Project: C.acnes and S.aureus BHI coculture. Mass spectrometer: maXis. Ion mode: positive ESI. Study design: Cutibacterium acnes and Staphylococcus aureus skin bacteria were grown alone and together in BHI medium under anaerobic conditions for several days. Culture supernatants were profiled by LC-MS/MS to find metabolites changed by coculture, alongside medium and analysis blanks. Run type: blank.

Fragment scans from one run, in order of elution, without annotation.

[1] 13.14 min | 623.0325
269.9373, 5; 287.9474, 4; 289.9442, 7; 290.9290, 4; 291.9376, 5;
331.9521, 11; 351.9597, 7; 352.9464, 4; 353.9528, 5; 373.9644, 6;
393.9686, 24; 413.9748, 15; 415.9727, 13; 455.9868, 21; 457.9852, 8;
475.9922, 22; 477.9882, 37; 478.9873, 4; 540.0054, 100; 541.0092, 12;
558.0149, 38; 559.0142, 5; 623.0324, 98

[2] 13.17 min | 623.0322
287.9463, 4; 289.9438, 7; 290.9265, 5; 331.9541, 10; 351.9593, 9;
353.9574, 5; 393.9708, 21; 413.9783, 18; 415.9722, 15; 455.9858, 17;
457.9821, 7; 475.9936, 22; 477.9889, 38; 478.9955, 5; 540.0062, 100;
541.0080, 11; 558.0164, 28; 623.0316, 93

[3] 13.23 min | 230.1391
107.0617, 23; 108.0638, 6; 120.9651, 4; 124.0844, 27; 129.0699, 5;
140.0622, 5; 144.0636, 5; 148.0870, 13; 149.0828, 14; 154.9598, 5;
155.9821, 4; 156.8915, 5; 172.0882, 6; 184.0532, 5; 189.1219, 6;
210.9280, 6; 216.1447, 4; 221.9433, 4; 230.1408, 100

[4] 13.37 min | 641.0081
186.0432, 45; 220.9405, 71; 230.1164, 45; 244.1262, 77; 373.0740, 61;
389.3363, 45; 401.7781, 75; 438.5247, 57; 447.3481, 45; 460.6724, 47;
485.1188, 77; 507.9905, 49; 541.9796, 50; 562.8221, 65; 578.9685, 45;
587.9448, 45; 602.0143, 97; 603.0168, 46; 604.0402, 51; 620.5496, 63;
622.0254, 100

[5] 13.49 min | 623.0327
269.9360, 5; 287.9482, 4; 289.9423, 6; 290.9266, 4; 291.9407, 4;
331.9549, 11; 351.9611, 8; 393.9702, 22; 413.9766, 14; 415.9724, 15;
455.9863, 20; 457.9816, 7; 475.9933, 25; 477.9898, 39; 478.9858, 5;
540.0060, 99; 541.0097, 13; 558.0170, 36; 623.0322, 100

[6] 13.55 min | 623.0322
287.9476, 5; 289.9425, 6; 290.9267, 5; 331.9523, 11; 333.9503, 4;
351.9603, 8; 353.9555, 4; 373.9622, 5; 393.9707, 23; 413.9774, 14;
415.9729, 12; 455.9866, 19; 457.9849, 6; 475.9930, 21; 477.9887, 38;
478.9878, 4; 540.0057, 98; 541.0089, 11; 558.0159, 33; 559.0189, 4;
623.0313, 100

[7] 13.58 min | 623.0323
287.9479, 4; 289.9445, 7; 291.9383, 4; 329.9579, 4; 331.9549, 12;
333.9504, 5; 351.9601, 8; 373.9650, 4; 393.9697, 23; 395.9693, 5;
413.9777, 12; 415.9728, 13; 455.9887, 21; 457.9844, 6; 475.9954, 22;
477.9897, 39; 478.9879, 5; 540.0059, 100; 541.0083, 13; 558.0164, 34;
623.0314, 97

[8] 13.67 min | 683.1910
147.0741, 14; 152.0583, 6; 241.0856, 7; 258.1097, 4; 283.1048, 6;
310.1048, 6; 439.1440, 5; 540.0095, 8; 558.0105, 7; 585.2092, 6;
622.0284, 100; 623.0395, 14

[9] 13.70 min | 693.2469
136.0597, 5; 198.1250, 5; 215.0426, 5; 267.1432, 5; 321.1541, 12;
322.1667, 5; 379.0232, 6; 450.1913, 6; 471.1684, 6; 477.9878, 11;
478.1907, 10; 497.2206, 6; 540.0060, 16; 576.1771, 6; 602.0250, 13;
622.0302, 100; 639.9796, 5

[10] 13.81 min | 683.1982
130.0531, 5; 130.9991, 4; 241.0789, 4; 282.1097, 9; 296.0621, 4;
310.1017, 14; 415.9620, 4; 422.1359, 4; 439.1417, 17; 540.0068, 7;
622.0290, 100; 623.0355, 22; 624.0334, 4; 624.0652, 5

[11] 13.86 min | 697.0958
540.0118, 11; 622.0294, 100; 623.0303, 15

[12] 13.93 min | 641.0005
136.0631, 32; 199.1879, 14; 214.1194, 13; 370.0155, 14; 379.9800, 13;
506.0172, 14; 602.0280, 100; 622.0119, 16
